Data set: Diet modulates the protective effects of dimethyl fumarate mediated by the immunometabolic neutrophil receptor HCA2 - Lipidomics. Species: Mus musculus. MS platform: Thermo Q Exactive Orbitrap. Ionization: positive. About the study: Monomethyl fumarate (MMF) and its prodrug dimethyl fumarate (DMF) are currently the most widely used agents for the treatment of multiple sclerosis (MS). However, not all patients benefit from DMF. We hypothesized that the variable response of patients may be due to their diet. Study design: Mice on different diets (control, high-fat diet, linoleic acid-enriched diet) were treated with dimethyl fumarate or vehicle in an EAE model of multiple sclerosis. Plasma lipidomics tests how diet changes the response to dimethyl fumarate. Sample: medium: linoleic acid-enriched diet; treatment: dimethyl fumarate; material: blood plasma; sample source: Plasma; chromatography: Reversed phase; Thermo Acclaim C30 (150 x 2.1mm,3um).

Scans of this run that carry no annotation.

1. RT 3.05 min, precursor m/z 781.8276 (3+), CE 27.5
{"MZ": [177.113, 199.097, 239.150, 283.176, 283.265, 287.150, 307.265, 309.280, 310.284, 327.202],
 "intensity": [28, 7, 11, 10, 8, 11, 48, 100, 8, 8]}

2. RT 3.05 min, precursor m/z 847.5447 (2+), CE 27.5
{"MZ": [131.070, 133.086, 137.060, 177.113, 283.264, 284.267, 287.150, 307.264, 309.281, 327.201],
 "intensity": [7, 84, 8, 29, 31, 9, 8, 100, 12, 7]}

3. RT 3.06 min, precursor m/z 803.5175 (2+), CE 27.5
{"MZ": [111.044, 131.070, 133.086, 155.070, 177.112, 283.175, 283.264, 284.266, 307.264, 309.280],
 "intensity": [9, 9, 93, 11, 21, 12, 28, 10, 100, 18]}

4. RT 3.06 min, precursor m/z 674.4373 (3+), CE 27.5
{"MZ": [177.112, 239.149, 283.264, 307.264, 309.280, 310.285, 744.981, 1103.541, 1152.809, 1898.289],
 "intensity": [34, 13, 11, 31, 100, 14, 12, 14, 13, 12]}

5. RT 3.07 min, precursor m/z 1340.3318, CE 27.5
{"MZ": [95.050, 104.107, 110.990, 133.086, 177.111, 219.207, 309.279, 571.128, 909.358],
 "intensity": [15, 27, 14, 79, 24, 15, 100, 15, 20]}

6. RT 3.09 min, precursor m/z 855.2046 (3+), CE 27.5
{"MZ": [177.113, 239.150, 243.123, 283.176, 309.280, 310.283, 327.202, 371.227, 375.203, 419.230],
 "intensity": [17, 7, 3, 5, 100, 10, 4, 6, 3, 3]}

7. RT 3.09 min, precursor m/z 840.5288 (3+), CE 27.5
{"MZ": [175.097, 177.113, 239.150, 283.176, 287.150, 309.280, 310.283, 327.202, 331.176, 371.230],
 "intensity": [4, 18, 6, 6, 3, 100, 18, 5, 4, 4]}

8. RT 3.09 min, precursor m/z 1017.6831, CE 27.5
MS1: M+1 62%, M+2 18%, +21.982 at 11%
{"MZ": [86.097, 104.107, 184.074, 478.332, 496.341, 522.356],
 "intensity": [3, 23, 100, 4, 15, 5]}

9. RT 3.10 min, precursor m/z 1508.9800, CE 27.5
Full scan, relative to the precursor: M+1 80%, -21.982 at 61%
{"MZ": [104.107, 146.982, 313.275, 459.249, 510.354, 518.323],
 "intensity": [100, 4, 3, 96, 5, 83]}

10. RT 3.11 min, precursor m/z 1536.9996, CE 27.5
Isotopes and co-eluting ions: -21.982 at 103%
{"MZ": [146.982, 184.074, 459.250, 460.251, 485.268, 496.341, 518.323, 519.326, 544.339, 546.357],
 "intensity": [35, 100, 68, 39, 26, 79, 57, 40, 37, 43]}

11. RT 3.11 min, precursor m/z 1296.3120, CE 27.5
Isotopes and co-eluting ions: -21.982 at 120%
{"MZ": [91.951, 104.107, 133.086, 177.113, 309.279, 310.283, 355.194, 459.248, 518.322, 676.929],
 "intensity": [39, 100, 53, 18, 87, 14, 12, 36, 27, 11]}

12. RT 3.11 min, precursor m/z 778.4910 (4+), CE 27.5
{"MZ": [283.177, 309.280, 310.282, 369.078, 453.865, 527.983, 923.148, 1887.663, 2042.245],
 "intensity": [7, 100, 26, 5, 5, 5, 5, 8, 8]}

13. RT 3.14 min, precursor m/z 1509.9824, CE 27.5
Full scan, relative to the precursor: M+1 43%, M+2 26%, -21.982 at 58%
{"MZ": [104.107, 105.111, 146.982, 313.275, 459.249, 460.253, 510.358, 518.323, 519.327],
 "intensity": [100, 6, 4, 2, 77, 24, 3, 68, 25]}

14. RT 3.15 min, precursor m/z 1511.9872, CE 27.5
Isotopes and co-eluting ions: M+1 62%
{"MZ": [104.107, 105.111, 184.074, 459.249, 460.253, 461.254, 496.345, 518.322, 519.325, 520.332],
 "intensity": [100, 12, 19, 42, 31, 14, 7, 37, 20, 17]}

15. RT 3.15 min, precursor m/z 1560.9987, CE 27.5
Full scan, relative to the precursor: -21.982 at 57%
{"MZ": [146.982, 459.249, 460.255, 485.267, 509.267, 518.323, 519.328, 544.339, 568.340, 1285.089],
 "intensity": [22, 100, 28, 55, 23, 79, 34, 65, 16, 13]}

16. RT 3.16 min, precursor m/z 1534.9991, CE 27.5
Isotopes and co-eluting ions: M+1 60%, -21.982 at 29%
{"MZ": [146.982, 198.089, 313.274, 459.250, 460.254, 485.266, 510.353, 518.323, 519.327, 544.339],
 "intensity": [13, 4, 5, 100, 4, 37, 4, 89, 8, 39]}

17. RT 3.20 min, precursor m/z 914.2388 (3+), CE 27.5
{"MZ": [239.149, 243.123, 283.176, 307.263, 309.279, 310.282, 327.202, 331.176, 371.229, 415.255],
 "intensity": [4, 3, 5, 8, 100, 14, 5, 3, 4, 3]}

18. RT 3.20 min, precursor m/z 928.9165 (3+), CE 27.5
{"MZ": [239.150, 243.124, 283.177, 309.280, 310.284, 327.203, 331.178, 415.258, 1360.692, 2271.246],
 "intensity": [6, 3, 5, 100, 13, 6, 4, 3, 3, 3]}

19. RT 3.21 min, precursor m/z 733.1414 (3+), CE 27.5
{"MZ": [175.097, 177.113, 221.139, 283.177, 283.265, 309.280, 310.283, 327.206, 371.230, 469.250],
 "intensity": [3, 18, 4, 4, 3, 100, 15, 3, 3, 3]}

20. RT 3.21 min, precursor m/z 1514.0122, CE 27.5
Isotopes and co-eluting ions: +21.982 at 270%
{"MZ": [104.107, 184.074, 312.070, 478.331, 479.335, 496.341, 497.345, 504.347, 522.358, 523.361],
 "intensity": [87, 100, 5, 9, 6, 65, 33, 6, 32, 16]}

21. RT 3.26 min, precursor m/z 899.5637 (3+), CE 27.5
{"MZ": [239.150, 283.176, 283.265, 309.279, 310.282, 327.203, 375.204, 509.947, 1406.587, 2407.273],
 "intensity": [3, 6, 3, 100, 18, 5, 4, 3, 3, 3]}

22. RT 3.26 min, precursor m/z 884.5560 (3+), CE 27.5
{"MZ": [239.149, 243.123, 283.176, 309.280, 310.283, 327.203, 371.229, 375.203, 1822.567, 2296.425],
 "intensity": [3, 3, 4, 100, 12, 3, 3, 4, 3, 3]}

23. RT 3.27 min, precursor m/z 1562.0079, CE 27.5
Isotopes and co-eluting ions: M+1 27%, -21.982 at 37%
{"MZ": [146.982, 459.250, 460.254, 485.266, 486.267, 518.324, 519.326, 536.375, 544.340, 545.344],
 "intensity": [8, 46, 14, 100, 29, 35, 11, 7, 75, 29]}

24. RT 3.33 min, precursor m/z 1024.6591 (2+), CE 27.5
{"MZ": [177.113, 184.074, 309.280, 478.334, 485.267, 486.273, 496.341, 511.393, 529.401, 544.341],
 "intensity": [10, 38, 100, 6, 4, 5, 34, 6, 35, 4]}

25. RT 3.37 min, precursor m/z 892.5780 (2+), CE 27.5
{"MZ": [131.071, 133.086, 137.060, 155.071, 175.097, 177.113, 283.176, 309.280, 310.283, 327.201],
 "intensity": [4, 52, 3, 4, 4, 18, 3, 100, 4, 4]}

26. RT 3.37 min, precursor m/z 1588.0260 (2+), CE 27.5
{"MZ": [339.291, 485.266, 486.269, 536.376, 537.377, 544.339, 545.342, 546.345, 1065.688, 1066.694],
 "intensity": [2, 71, 22, 5, 3, 100, 40, 2, 7, 9]}

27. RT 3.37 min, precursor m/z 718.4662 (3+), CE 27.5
{"MZ": [155.071, 175.097, 177.113, 221.138, 239.150, 283.176, 309.280, 310.283, 327.202, 371.228],
 "intensity": [3, 3, 13, 3, 3, 4, 100, 18, 3, 2]}

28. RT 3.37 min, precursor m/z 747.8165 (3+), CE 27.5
{"MZ": [155.071, 175.097, 177.113, 221.139, 283.177, 283.264, 309.280, 310.283, 327.203, 371.230],
 "intensity": [3, 3, 12, 3, 3, 4, 100, 11, 2, 3]}

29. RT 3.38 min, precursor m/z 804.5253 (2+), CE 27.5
{"MZ": [111.044, 131.071, 133.086, 137.059, 155.071, 177.113, 283.177, 309.280, 327.203, 371.229],
 "intensity": [7, 7, 95, 6, 8, 29, 11, 100, 6, 6]}

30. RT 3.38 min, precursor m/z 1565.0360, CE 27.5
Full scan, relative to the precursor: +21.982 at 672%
{"MZ": [184.074, 252.114, 462.469, 485.263, 522.358, 523.362, 544.343, 776.186, 776.328, 1111.873],
 "intensity": [70, 13, 12, 64, 100, 32, 34, 15, 16, 15]}

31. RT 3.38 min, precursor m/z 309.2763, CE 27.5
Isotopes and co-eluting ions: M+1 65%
{"MZ": [69.070, 83.086, 91.949, 91.955, 104.142, 309.278],
 "intensity": [8, 5, 12, 8, 4, 100]}

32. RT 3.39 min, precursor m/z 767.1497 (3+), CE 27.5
{"MZ": [177.113, 239.149, 309.280, 310.284, 757.369, 835.109, 956.772, 1870.177, 2097.110, 2264.996],
 "intensity": [12, 6, 100, 13, 7, 6, 6, 8, 7, 8]}

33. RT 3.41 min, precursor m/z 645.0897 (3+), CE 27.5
{"MZ": [133.086, 177.113, 283.178, 283.263, 309.280, 310.283, 327.202, 1101.370, 1296.004, 1361.224],
 "intensity": [54, 22, 6, 18, 100, 25, 5, 5, 5, 6]}

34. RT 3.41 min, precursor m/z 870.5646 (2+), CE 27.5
{"MZ": [131.071, 133.086, 137.060, 155.070, 177.113, 239.149, 283.176, 309.279, 310.282, 327.202],
 "intensity": [5, 53, 4, 4, 19, 3, 3, 100, 4, 4]}

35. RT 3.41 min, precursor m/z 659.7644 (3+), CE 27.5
{"MZ": [175.096, 177.112, 199.097, 239.149, 265.253, 283.176, 283.263, 309.280, 310.284, 327.202],
 "intensity": [3, 17, 3, 3, 4, 5, 6, 100, 13, 5]}

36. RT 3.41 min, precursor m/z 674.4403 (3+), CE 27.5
{"MZ": [155.070, 175.097, 177.113, 221.138, 239.149, 283.176, 283.264, 309.280, 310.283, 327.202],
 "intensity": [3, 3, 15, 3, 3, 3, 4, 100, 18, 4]}

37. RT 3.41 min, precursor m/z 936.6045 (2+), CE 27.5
{"MZ": [131.071, 133.086, 137.060, 155.071, 175.097, 177.113, 283.176, 309.280, 310.283, 327.201],
 "intensity": [3, 33, 2, 3, 2, 11, 3, 100, 17, 2]}

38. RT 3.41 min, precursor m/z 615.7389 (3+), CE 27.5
{"MZ": [133.086, 177.112, 235.027, 283.263, 309.279, 453.809, 716.918, 754.441, 1117.266, 1600.828],
 "intensity": [94, 30, 21, 98, 100, 26, 22, 23, 24, 32]}

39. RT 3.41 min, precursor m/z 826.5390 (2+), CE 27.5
{"MZ": [131.071, 133.086, 155.071, 175.097, 177.113, 239.150, 283.176, 309.280, 310.283, 327.202],
 "intensity": [6, 81, 7, 5, 23, 6, 6, 100, 6, 6]}

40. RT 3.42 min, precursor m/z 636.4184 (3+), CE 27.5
{"MZ": [133.087, 177.113, 184.074, 283.264, 310.283, 378.549, 636.427, 811.015, 1333.085, 1883.891],
 "intensity": [29, 7, 100, 78, 11, 6, 7, 6, 7, 8]}

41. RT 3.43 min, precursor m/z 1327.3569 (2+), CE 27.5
{"MZ": [260.575, 470.964, 484.359, 485.267, 544.340, 545.347, 840.706],
 "intensity": [16, 21, 16, 99, 100, 22, 19]}

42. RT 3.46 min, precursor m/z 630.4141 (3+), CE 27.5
{"MZ": [133.086, 167.934, 170.173, 177.112, 191.252, 283.264, 309.280, 310.283, 339.222, 1041.442],
 "intensity": [41, 5, 5, 16, 5, 18, 100, 23, 7, 10]}

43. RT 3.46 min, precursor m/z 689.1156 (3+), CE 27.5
{"MZ": [155.070, 175.097, 177.113, 221.139, 239.149, 283.177, 309.279, 310.283, 327.203, 415.253],
 "intensity": [3, 2, 14, 4, 3, 3, 100, 20, 4, 2]}

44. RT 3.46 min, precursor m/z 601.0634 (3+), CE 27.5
{"MZ": [133.086, 139.238, 177.112, 188.044, 195.623, 283.264, 309.280, 312.916, 326.023, 693.750],
 "intensity": [42, 24, 39, 29, 24, 56, 100, 34, 30, 42]}

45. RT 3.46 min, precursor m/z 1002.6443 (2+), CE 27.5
{"MZ": [177.113, 309.280, 310.283],
 "intensity": [10, 100, 17]}

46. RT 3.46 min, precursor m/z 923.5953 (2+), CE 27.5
{"MZ": [133.086, 134.524, 177.112, 238.043, 268.634, 283.178, 283.264, 309.281, 670.616, 1035.818],
 "intensity": [25, 3, 8, 3, 4, 5, 100, 11, 5, 5]}

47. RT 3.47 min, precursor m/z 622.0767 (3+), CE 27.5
{"MZ": [133.086, 157.876, 177.113, 184.074, 232.279, 283.264, 284.267, 429.098, 931.414, 1494.786],
 "intensity": [27, 10, 11, 71, 11, 100, 21, 16, 22, 20]}

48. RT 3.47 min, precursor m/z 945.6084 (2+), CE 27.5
{"MZ": [133.086, 177.113, 221.137, 283.264, 309.280, 472.423, 1001.538, 1254.295, 1268.363, 1737.774],
 "intensity": [29, 10, 8, 100, 9, 8, 9, 9, 8, 13]}

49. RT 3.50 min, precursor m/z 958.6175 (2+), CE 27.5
{"MZ": [133.086, 137.060, 155.071, 175.097, 177.113, 283.176, 309.279, 310.283],
 "intensity": [28, 2, 3, 2, 9, 2, 100, 18]}

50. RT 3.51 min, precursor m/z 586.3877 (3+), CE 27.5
{"MZ": [133.086, 162.957, 236.373, 276.997, 309.279, 459.249, 482.513, 489.723, 527.255, 1215.023],
 "intensity": [8, 4, 4, 4, 8, 10, 5, 5, 100, 7]}

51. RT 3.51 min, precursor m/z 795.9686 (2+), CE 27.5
{"MZ": [111.045, 113.060, 131.071, 133.086, 137.060, 155.071, 175.097, 177.113, 283.176, 309.280],
 "intensity": [7, 7, 6, 91, 8, 8, 6, 26, 7, 100]}

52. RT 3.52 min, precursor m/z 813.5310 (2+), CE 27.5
{"MZ": [133.086, 155.070, 175.097, 177.112, 283.264, 284.269, 309.280, 419.227],
 "intensity": [24, 2, 2, 6, 100, 2, 6, 3]}

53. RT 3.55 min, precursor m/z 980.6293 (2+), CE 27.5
{"MZ": [177.112, 283.178, 309.279, 310.284, 327.202, 331.173],
 "intensity": [10, 3, 100, 5, 2, 2]}

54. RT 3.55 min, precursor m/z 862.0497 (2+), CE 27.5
{"MZ": [131.070, 133.086, 155.070, 177.113, 283.176, 309.280, 310.283, 327.202, 419.229],
 "intensity": [3, 32, 2, 9, 2, 100, 6, 3, 3]}

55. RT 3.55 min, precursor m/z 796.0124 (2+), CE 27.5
{"MZ": [111.044, 113.060, 131.071, 133.086, 137.060, 155.071, 177.113, 283.175, 309.279, 375.204],
 "intensity": [5, 4, 5, 60, 5, 5, 19, 5, 100, 5]}

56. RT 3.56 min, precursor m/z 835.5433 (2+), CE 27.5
{"MZ": [133.086, 177.113, 283.177, 283.232, 283.264, 284.269, 309.281, 371.229, 797.533, 1499.455],
 "intensity": [28, 8, 3, 4, 100, 3, 3, 3, 3, 3]}

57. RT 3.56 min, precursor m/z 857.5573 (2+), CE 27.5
{"MZ": [133.086, 155.070, 175.097, 177.113, 283.176, 283.264, 309.281, 692.333, 890.189, 1034.531],
 "intensity": [21, 4, 3, 7, 4, 100, 6, 4, 3, 3]}

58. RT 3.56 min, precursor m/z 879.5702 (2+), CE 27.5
{"MZ": [133.086, 177.112, 283.264, 283.293, 284.267, 684.137, 716.455, 821.057, 893.175, 1448.620],
 "intensity": [30, 8, 100, 7, 18, 7, 6, 6, 6, 8]}

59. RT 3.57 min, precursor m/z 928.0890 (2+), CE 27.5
{"MZ": [133.086, 177.112, 309.279, 309.315, 310.284, 429.101, 448.566, 544.344, 636.523, 1435.354],
 "intensity": [27, 10, 100, 6, 6, 4, 3, 4, 4, 5]}

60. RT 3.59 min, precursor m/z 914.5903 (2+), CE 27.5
{"MZ": [131.070, 133.086, 155.070, 177.113, 283.176, 309.279, 310.284, 327.203, 375.203, 419.230],
 "intensity": [2, 27, 3, 10, 2, 100, 4, 3, 2, 2]}

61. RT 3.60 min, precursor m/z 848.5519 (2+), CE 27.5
{"MZ": [133.086, 137.060, 177.113, 239.149, 309.280, 310.283, 331.176, 463.256],
 "intensity": [26, 2, 9, 3, 100, 4, 2, 2]}

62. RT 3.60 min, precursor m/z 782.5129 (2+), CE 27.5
{"MZ": [111.045, 133.086, 137.060, 155.071, 177.113, 239.149, 287.149, 309.280, 310.284, 331.176],
 "intensity": [3, 37, 3, 3, 11, 4, 4, 100, 5, 3]}

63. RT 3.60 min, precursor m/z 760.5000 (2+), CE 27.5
{"MZ": [111.044, 131.071, 133.086, 137.060, 155.071, 177.113, 239.149, 243.123, 309.279, 310.282],
 "intensity": [6, 4, 66, 6, 6, 19, 5, 5, 100, 5]}

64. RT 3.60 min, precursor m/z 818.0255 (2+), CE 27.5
{"MZ": [131.070, 133.086, 137.060, 155.071, 177.113, 239.149, 283.176, 287.149, 309.280, 310.283],
 "intensity": [3, 33, 3, 3, 10, 3, 3, 2, 100, 4]}

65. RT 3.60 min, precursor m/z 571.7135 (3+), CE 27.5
{"MZ": [146.982, 184.074, 366.312, 511.280, 512.284, 562.058, 1006.104],
 "intensity": [8, 5, 3, 13, 100, 2, 2]}

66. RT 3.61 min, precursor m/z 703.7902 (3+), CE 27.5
{"MZ": [177.113, 221.139, 239.149, 283.176, 283.264, 309.280, 310.283, 371.229, 459.279, 1226.831],
 "intensity": [14, 3, 4, 5, 19, 100, 11, 3, 4, 4]}

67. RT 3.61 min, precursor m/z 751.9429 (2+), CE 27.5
{"MZ": [111.045, 131.071, 133.086, 137.060, 155.070, 175.097, 177.113, 287.148, 309.279, 331.178],
 "intensity": [5, 6, 81, 5, 7, 5, 20, 5, 100, 6]}

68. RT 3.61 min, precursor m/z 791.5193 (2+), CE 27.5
{"MZ": [133.086, 177.113, 221.140, 283.264, 309.280, 321.329, 443.385, 466.851, 585.804, 1561.954],
 "intensity": [24, 6, 3, 100, 7, 3, 3, 3, 3, 5]}

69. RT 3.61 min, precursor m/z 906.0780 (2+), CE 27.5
{"MZ": [133.086, 139.075, 155.071, 177.112, 218.052, 251.308, 309.279, 310.283, 382.771, 1653.538],
 "intensity": [31, 2, 3, 6, 2, 3, 100, 25, 3, 4]}

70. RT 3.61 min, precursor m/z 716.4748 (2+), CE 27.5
{"MZ": [111.044, 131.071, 133.086, 137.060, 155.070, 177.113, 195.123, 199.098, 239.150, 309.279],
 "intensity": [7, 7, 100, 9, 11, 26, 7, 6, 7, 97]}

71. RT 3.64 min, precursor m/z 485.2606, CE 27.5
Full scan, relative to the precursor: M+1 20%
{"MZ": [91.948, 91.953, 104.107, 105.111, 146.982, 191.974, 302.112, 339.290, 354.290, 485.267],
 "intensity": [10, 24, 82, 40, 39, 11, 12, 14, 11, 100]}

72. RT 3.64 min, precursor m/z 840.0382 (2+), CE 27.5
{"MZ": [131.071, 133.086, 155.070, 175.096, 177.113, 239.148, 283.176, 309.279, 310.283, 375.203],
 "intensity": [3, 34, 2, 2, 11, 2, 3, 100, 7, 3]}

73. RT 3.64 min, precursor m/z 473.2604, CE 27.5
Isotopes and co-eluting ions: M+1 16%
{"MZ": [91.951, 146.983, 201.122, 213.221, 327.290, 429.237, 473.264],
 "intensity": [25, 58, 9, 12, 38, 14, 100]}

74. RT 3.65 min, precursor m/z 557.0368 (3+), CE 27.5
{"MZ": [123.179, 130.248, 169.545, 177.278, 177.640, 343.601, 1087.483],
 "intensity": [52, 56, 60, 63, 55, 94, 100]}

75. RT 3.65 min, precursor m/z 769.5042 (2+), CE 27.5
{"MZ": [133.086, 177.113, 234.367, 234.601, 283.264, 285.561, 309.281, 468.692, 1346.015, 1493.130],
 "intensity": [29, 8, 6, 6, 100, 6, 6, 6, 6, 7]}

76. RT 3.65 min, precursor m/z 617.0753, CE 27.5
{"MZ": [62.018, 89.060, 91.948, 91.954, 158.000, 309.279, 531.003, 557.166, 558.168, 610.192],
 "intensity": [4, 9, 4, 6, 3, 4, 3, 6, 100, 4]}

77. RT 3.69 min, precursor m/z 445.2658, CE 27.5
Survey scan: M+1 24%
{"MZ": [91.951, 152.936, 253.294, 445.271],
 "intensity": [61, 14, 17, 100]}

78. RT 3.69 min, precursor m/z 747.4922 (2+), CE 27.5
{"MZ": [103.203, 120.436, 125.732, 133.086, 262.161, 283.264, 309.279, 437.350, 1006.152],
 "intensity": [9, 11, 10, 47, 11, 100, 23, 11, 12]}

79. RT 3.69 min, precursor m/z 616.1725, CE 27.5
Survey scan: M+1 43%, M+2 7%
{"MZ": [61.907, 89.060, 91.949, 91.954, 133.086, 309.280, 511.873, 557.165, 608.653, 616.179],
 "intensity": [1, 3, 1, 1, 2, 2, 1, 24, 1, 100]}

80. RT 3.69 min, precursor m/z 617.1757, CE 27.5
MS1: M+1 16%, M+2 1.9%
{"MZ": [62.018, 89.060, 91.953, 105.884, 154.905, 185.934, 473.016, 557.166, 558.169, 617.182],
 "intensity": [2, 2, 3, 1, 1, 1, 1, 2, 26, 100]}

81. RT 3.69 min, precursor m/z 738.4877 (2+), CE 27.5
{"MZ": [111.044, 133.086, 155.071, 175.097, 177.113, 243.123, 287.149, 309.279, 310.283, 331.177],
 "intensity": [3, 41, 4, 3, 11, 4, 4, 100, 4, 4]}

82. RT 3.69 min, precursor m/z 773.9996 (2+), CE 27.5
{"MZ": [113.060, 131.070, 133.086, 155.070, 177.113, 239.150, 283.177, 309.280, 310.284, 375.204],
 "intensity": [3, 3, 32, 3, 9, 3, 3, 100, 3, 3]}

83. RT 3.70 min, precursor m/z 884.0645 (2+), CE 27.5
{"MZ": [133.086, 177.113, 309.279, 310.283, 376.026, 376.553, 463.255, 570.806, 656.819, 665.228],
 "intensity": [34, 10, 100, 9, 7, 6, 7, 6, 6, 7]}

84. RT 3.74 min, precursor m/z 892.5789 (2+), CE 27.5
{"MZ": [133.086, 137.060, 155.070, 177.113, 239.150, 309.280, 310.283, 327.202, 375.202],
 "intensity": [25, 2, 2, 9, 2, 100, 19, 2, 3]}

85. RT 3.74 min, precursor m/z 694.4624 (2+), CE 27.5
{"MZ": [109.102, 111.045, 133.086, 177.113, 199.097, 243.124, 265.254, 309.280, 310.283, 331.178],
 "intensity": [5, 6, 40, 13, 4, 8, 5, 100, 4, 4]}

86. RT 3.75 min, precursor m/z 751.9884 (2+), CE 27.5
{"MZ": [111.045, 131.070, 133.086, 137.060, 155.071, 175.097, 177.112, 199.097, 309.280, 310.283],
 "intensity": [5, 3, 40, 4, 4, 4, 12, 3, 100, 5]}

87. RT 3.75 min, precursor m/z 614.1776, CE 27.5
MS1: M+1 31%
{"MZ": [62.063, 79.891, 89.060, 91.953, 399.806, 450.019, 555.167, 614.183],
 "intensity": [4, 4, 7, 15, 5, 5, 23, 100]}

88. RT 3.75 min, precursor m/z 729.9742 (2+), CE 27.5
{"MZ": [111.045, 133.086, 137.060, 155.071, 177.112, 199.098, 239.149, 243.123, 309.280, 331.176],
 "intensity": [5, 42, 4, 6, 12, 4, 5, 4, 100, 4]}

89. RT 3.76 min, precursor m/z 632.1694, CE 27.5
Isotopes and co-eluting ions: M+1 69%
{"MZ": [91.952, 117.087, 174.191, 374.819, 429.466, 434.503, 492.283, 518.798, 632.172],
 "intensity": [66, 21, 24, 24, 24, 22, 23, 25, 100]}

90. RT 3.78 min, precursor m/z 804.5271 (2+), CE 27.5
{"MZ": [111.044, 133.086, 137.060, 155.070, 177.113, 239.149, 283.176, 287.149, 309.280, 310.284],
 "intensity": [3, 25, 3, 3, 8, 2, 3, 3, 100, 5]}

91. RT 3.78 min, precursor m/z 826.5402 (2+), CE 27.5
{"MZ": [131.071, 133.086, 155.071, 177.113, 283.176, 287.152, 309.280, 310.284, 311.297, 419.230],
 "intensity": [3, 30, 3, 10, 3, 3, 100, 4, 3, 3]}

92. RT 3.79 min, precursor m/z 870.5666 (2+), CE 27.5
{"MZ": [133.086, 155.071, 177.113, 184.074, 239.149, 307.264, 309.280, 310.284, 311.295, 415.257],
 "intensity": [37, 3, 11, 6, 3, 3, 100, 4, 13, 3]}

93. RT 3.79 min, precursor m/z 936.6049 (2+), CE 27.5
{"MZ": [133.086, 170.665, 177.113, 247.012, 264.589, 309.279, 310.284, 333.509, 413.080, 1567.366],
 "intensity": [44, 9, 11, 8, 11, 100, 19, 10, 12, 17]}

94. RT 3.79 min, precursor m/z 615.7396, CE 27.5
{"MZ": [61.907, 89.060, 91.949, 91.955, 146.983, 199.973, 309.280, 488.283, 547.356, 557.166],
 "intensity": [5, 6, 11, 7, 13, 5, 6, 18, 6, 100]}

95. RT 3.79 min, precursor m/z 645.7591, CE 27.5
{"MZ": [60.983, 89.060, 91.951, 133.086, 166.191, 262.297, 286.991, 332.747, 465.239, 553.099],
 "intensity": [13, 42, 57, 20, 15, 16, 62, 15, 100, 21]}

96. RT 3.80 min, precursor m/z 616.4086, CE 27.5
{"MZ": [61.904, 61.907, 78.954, 89.060, 91.953, 142.874, 155.961, 489.285, 557.165],
 "intensity": [2, 5, 2, 4, 10, 2, 3, 3, 100]}

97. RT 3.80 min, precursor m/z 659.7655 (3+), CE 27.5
{"MZ": [253.813, 309.278, 445.617, 488.284, 547.360, 617.182, 618.186, 783.127, 1049.707, 1153.332],
 "intensity": [10, 52, 11, 18, 21, 14, 100, 12, 15, 14]}

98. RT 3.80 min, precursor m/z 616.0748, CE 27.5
{"MZ": [61.907, 89.060, 91.952, 146.982, 226.276, 497.154, 557.077, 557.165],
 "intensity": [6, 5, 6, 4, 3, 3, 4, 100]}

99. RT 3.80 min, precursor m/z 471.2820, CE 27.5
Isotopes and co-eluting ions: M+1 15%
{"MZ": [91.953, 124.984, 127.128, 203.024, 411.172, 471.283],
 "intensity": [99, 42, 42, 41, 81, 100]}

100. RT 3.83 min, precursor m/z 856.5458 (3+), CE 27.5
{"MZ": [177.113, 298.679, 309.278, 311.295, 312.299, 331.143, 577.444, 1169.930, 2182.270],
 "intensity": [15, 10, 19, 100, 32, 11, 12, 15, 17]}
